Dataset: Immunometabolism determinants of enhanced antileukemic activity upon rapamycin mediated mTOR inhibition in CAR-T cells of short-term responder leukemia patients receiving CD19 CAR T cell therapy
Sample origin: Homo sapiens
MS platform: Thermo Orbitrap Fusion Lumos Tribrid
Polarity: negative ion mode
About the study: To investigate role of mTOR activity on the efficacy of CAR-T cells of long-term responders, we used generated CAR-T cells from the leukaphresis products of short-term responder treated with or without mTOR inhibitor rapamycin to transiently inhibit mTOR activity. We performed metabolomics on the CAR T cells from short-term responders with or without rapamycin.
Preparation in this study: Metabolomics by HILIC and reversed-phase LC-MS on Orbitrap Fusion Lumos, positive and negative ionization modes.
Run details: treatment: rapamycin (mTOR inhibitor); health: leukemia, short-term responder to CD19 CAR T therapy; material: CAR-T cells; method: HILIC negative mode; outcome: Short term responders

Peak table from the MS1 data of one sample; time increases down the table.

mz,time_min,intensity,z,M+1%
96.9763,10.39,4.4e5,-,-
156.9972,10.39,2.5e5,-,-
293.0491,10.39,1.5e5,1,8
85.0295,10.39,9.3e4,-,-
285.9999,10.39,9.3e4,-,-
145.0506,10.39,7.1e4,-,-
358.9461,10.39,6.0e4,-,-
255.0722,10.39,4.8e4,-,-
252.0103,10.39,4.3e4,-,-
320.9972,10.40,9.6e4,-,-
403.0004,10.40,8.9e4,-,-
245.9838,10.40,6.7e4,-,-
128.0353,10.40,6.6e4,-,-
269.0880,10.40,6.5e4,-,-
345.0156,10.40,6.5e4,-,-
71.0138,10.41,3.9e5,-,-
209.0995,10.41,1.6e5,-,-
187.0975,10.41,9.8e4,-,-
125.0245,10.41,6.2e4,-,-
120.0167,10.41,4.8e4,-,-
271.2332,10.42,3.5e5,-,-
116.9725,10.42,2.9e5,-,-
116.0717,10.42,2.0e5,-,-
123.1157,10.42,2.0e5,-,-
192.1095,10.42,1.8e5,-,-
244.1461,10.42,1.5e5,-,-
262.1568,10.42,1.0e5,-,-
356.1158,10.42,9.2e4,-,-
161.0456,10.43,5.2e5,1,8
616.1414,10.43,4.0e5,-,-
238.0932,10.43,1.4e5,-,-
198.0747,10.43,1.4e5,-,-
780.1476,10.43,1.4e5,-,-
205.1188,10.43,1.2e5,-,-
239.0597,10.43,8.8e4,-,-
239.9701,10.43,8.8e4,-,-
264.9916,10.43,6.4e4,-,-
321.0803,10.44,2.9e5,-,-
85.0295,10.44,1.5e5,-,-
141.0044,10.44,4.0e5,-,-
698.1445,10.44,2.9e5,1,24
95.0138,10.44,8.9e4,-,-
250.0868,10.46,2.2e5,-,-
171.0276,10.46,2.1e5,-,-
280.9787,10.47,2.9e5,-,-
117.2573,10.47,2.2e5,-,-
141.2473,10.47,2.1e5,-,-
157.0120,10.47,2.0e5,-,-
276.9917,10.47,2.0e5,-,-
99.0063,10.47,1.9e5,-,-
358.9944,10.47,1.5e5,-,-
691.1995,10.47,1.5e5,-,-
319.0385,10.48,2.8e5,-,-
142.8326,10.48,2.8e5,-,-
362.9821,10.48,2.8e5,-,-
293.0123,10.48,1.7e5,-,-
79.4510,10.48,1.6e5,-,-
129.0559,10.48,1.3e5,-,-
97.0268,10.48,1.2e5,-,-
96.7564,10.49,4.0e5,-,-
96.7584,10.49,3.3e5,-,-
756.0412,10.49,3.2e5,-,-
127.9966,10.49,2.9e5,-,-
79.4494,10.49,2.6e5,-,-
783.0267,10.49,2.5e5,-,-
70.3391,10.49,2.4e5,-,-
797.5457,10.49,2.4e5,-,-
118.9696,10.49,2.1e5,-,-
137.7579,10.49,1.7e5,-,-
237.0354,10.49,1.5e5,-,-
155.0326,10.50,4.4e5,-,-
76.2557,10.50,4.4e5,-,-
82.0033,10.50,3.5e5,-,-
76.2571,10.50,3.3e5,-,-
140.7867,10.50,3.2e5,-,-
401.0417,10.50,2.6e5,-,-
117.2597,10.50,1.8e5,-,-
139.2349,10.51,2.8e5,-,-
483.0451,10.51,2.1e5,-,-
375.0152,10.51,1.8e5,-,-
473.3309,10.51,1.5e5,-,-
299.3796,10.51,1.2e5,-,-
223.0364,10.52,3.3e5,-,-
444.9858,10.52,1.9e5,-,-
232.9791,10.53,1.1e5,-,-
87.0087,10.54,5.1e5,-,-
154.9476,10.55,1.2e5,-,-
73.0295,10.56,4.6e5,-,-
232.9244,10.56,1.1e5,-,-
222.0554,10.56,1.0e5,-,-
534.0230,10.57,5.1e5,1,16
271.0040,10.57,4.5e5,-,-
266.0816,10.57,3.9e5,-,-
698.0297,10.57,2.4e5,1,16
125.0068,10.57,1.3e5,-,-
125.0047,10.57,9.0e4,-,-
616.0267,10.58,3.7e5,1,18
208.9849,10.58,2.3e5,-,-
780.0324,10.58,9.5e4,-,-
435.0106,10.58,7.8e4,-,-
191.9949,10.58,7.3e4,-,-
517.0140,10.58,7.0e4,-,-
438.0041,10.58,4.2e4,-,-
88.0040,10.59,9.2e4,-,-
264.9917,10.59,9.1e4,-,-
358.9949,10.59,7.7e4,-,-
353.0073,10.59,4.8e4,-,-
94.9806,10.61,2.3e5,-,-
121.0297,10.61,1.2e5,-,-
239.0596,10.61,1.2e5,-,-
352.2130,10.61,7.8e4,-,-
236.1054,10.61,4.7e4,-,-
440.9979,10.61,4.5e4,-,-
110.0247,10.62,2.1e5,-,-
98.0248,10.62,6.8e4,-,-
149.9449,10.62,4.1e4,-,-
116.9725,10.63,1.2e5,-,-
165.0408,10.63,9.8e4,-,-
235.1214,10.63,8.1e4,-,-
320.9972,10.63,5.7e4,-,-
251.0885,10.63,5.6e4,-,-
313.0785,10.63,5.3e4,-,-
281.0517,10.63,4.4e4,-,-
278.9974,10.63,4.3e4,-,-
181.0351,10.63,4.3e4,-,-
233.0779,10.64,5.4e5,1,8
196.9943,10.64,4.8e5,-,-
143.9912,10.64,4.1e5,-,-
173.0567,10.64,3.2e5,1,9
194.9886,10.64,3.0e5,-,-
201.0200,10.64,1.6e5,-,-
191.0674,10.64,1.6e5,-,-
303.0339,10.64,1.6e5,-,-
146.0457,10.64,1.4e5,-,-
129.0194,10.64,1.4e5,-,-
170.0071,10.64,9.7e4,-,-
120.0167,10.64,9.6e4,-,-
254.9610,10.64,7.2e4,-,-
137.0278,10.64,6.3e4,-,-
137.0360,10.64,6.2e4,-,-
99.0452,10.64,5.5e4,-,-
294.1794,10.64,5.0e4,-,-
114.9205,10.64,4.6e4,-,-
297.0471,10.64,4.6e4,-,-
390.0010,10.64,4.5e4,-,-
498.0196,10.64,4.1e4,-,-
323.0444,10.65,4.9e5,1,16
94.9806,10.65,2.3e5,-,-
222.0302,10.65,2.1e5,-,-
211.0757,10.65,7.2e4,-,-
147.9465,10.65,6.4e4,-,-
117.0014,10.65,4.5e4,-,-
369.9971,10.65,4.3e4,-,-
154.0985,10.65,4.3e4,-,-
71.0251,10.65,4.3e4,-,-
86.0248,10.65,4.3e4,-,-
129.9758,10.65,4.2e4,-,-
280.9974,10.66,2.7e5,1,16
75.0088,10.66,2.7e5,-,-
101.0244,10.66,1.6e5,-,-
178.9838,10.66,8.1e4,-,-
219.0622,10.66,6.7e4,-,-
256.9610,10.66,6.2e4,-,-
198.0384,10.66,5.9e4,-,-
425.0586,10.66,5.9e4,-,-
109.0408,10.66,5.6e4,-,-
257.0155,10.66,4.4e4,-,-
553.0419,10.67,2.1e5,-,-
116.0354,10.67,2.1e5,-,-
158.9391,10.67,1.8e5,-,-
85.0044,10.67,1.8e5,-,-
635.0451,10.67,1.3e5,-,-
120.0381,10.67,1.3e5,-,-
117.0194,10.67,1.1e5,-,-
102.0274,10.67,1.1e5,-,-
98.0248,10.67,9.2e4,-,-
456.0478,10.67,4.3e4,-,-
213.0129,10.68,3.6e5,-,-
471.0385,10.68,3.3e5,1,18
555.0518,10.68,1.6e5,1,23
637.0551,10.68,8.7e4,1,31
374.0447,10.68,6.4e4,-,-
293.0169,10.68,4.8e4,-,-
114.9363,10.68,4.1e4,-,-
391.0452,10.69,3.8e5,1,10
143.0262,10.69,3.2e5,-,-
473.0483,10.69,2.3e5,1,19
279.0599,10.69,9.5e4,-,-
376.0541,10.69,9.2e4,1,15
557.0614,10.69,8.9e4,-,-
458.0578,10.69,5.4e4,1,35
639.0647,10.69,4.7e4,1,34
119.0323,10.70,3.7e5,-,-
475.0580,10.70,3.5e5,1,13
202.0414,10.70,6.1e4,-,-
438.0852,10.70,5.4e4,-,-
211.0138,10.70,5.2e4,-,-
286.0538,10.70,5.0e4,-,-
453.0761,10.71,4.8e5,1,14
264.0718,10.71,2.5e5,-,-
